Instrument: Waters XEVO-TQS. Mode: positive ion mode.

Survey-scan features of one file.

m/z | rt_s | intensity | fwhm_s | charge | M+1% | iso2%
144.491 | 1126 | 3.7e6 | 13 | - | - | -
228.230 | 1126 | 3.5e6 | 28 | - | - | -
209.152 | 1126 | 3.2e6 | 19 | - | - | -
191.034 | 1130 | 4.8e6 | 130 | - | - | -
184.760 | 1130 | 4.7e6 | 152 | - | - | -
81.491 | 1130 | 4.7e6 | 114 | - | - | -
274.772 | 1130 | 4.7e6 | 120 | - | - | -
152.941 | 1130 | 4.4e6 | 41 | - | - | -
141.866 | 1130 | 4.3e6 | 101 | - | - | -
201.854 | 1130 | 4.3e6 | 22 | - | - | -
210.817 | 1130 | 3.8e6 | 47 | - | - | -
303.964 | 1130 | 3.8e6 | 19 | - | - | -
210.881 | 1130 | 3.8e6 | 22 | - | - | -
195.260 | 1130 | 3.8e6 | 22 | - | - | -
195.196 | 1130 | 3.8e6 | 41 | - | - | -
120.098 | 1130 | 3.8e6 | 41 | - | - | -
248.332 | 1130 | 3.6e6 | 28 | - | - | -
191.098 | 1130 | 3.4e6 | 35 | - | - | -
141.161 | 1130 | 3.2e6 | 35 | - | - | -
274.836 | 1133 | 5.8e6 | 209 | - | - | -
81.299 | 1133 | 5.0e6 | 146 | - | - | -
274.900 | 1133 | 4.8e6 | 120 | - | - | -
194.876 | 1133 | 4.5e6 | 32 | - | - | -
252.109 | 1133 | 4.4e6 | 28 | - | - | -
226.886 | 1133 | 4.3e6 | 16 | - | - | -
210.112 | 1133 | 4.0e6 | 54 | - | - | -
154.094 | 1133 | 4.0e6 | 35 | - | - | -
142.186 | 1136 | 4.1e6 | 108 | - | - | -
170.996 | 1136 | 3.6e6 | 32 | - | - | -
81.427 | 1136 | 3.6e6 | 22 | - | - | -
208.064 | 1136 | 3.6e6 | 41 | - | - | -
364.203 | 1136 | 3.5e6 | 38 | - | - | -
208.128 | 1139 | 4.1e6 | 35 | - | - | -
141.802 | 1139 | 3.7e6 | 54 | - | - | -
164.722 | 1139 | 3.3e6 | 16 | - | - | -
171.188 | 1142 | 4.4e6 | 22 | - | - | -
201.214 | 1142 | 4.1e6 | 89 | - | - | -
276.180 | 1142 | 3.9e6 | 32 | - | - | -
210.240 | 1145 | 4.4e6 | 51 | - | - | -
338.020 | 1145 | 4.3e6 | 117 | - | - | -
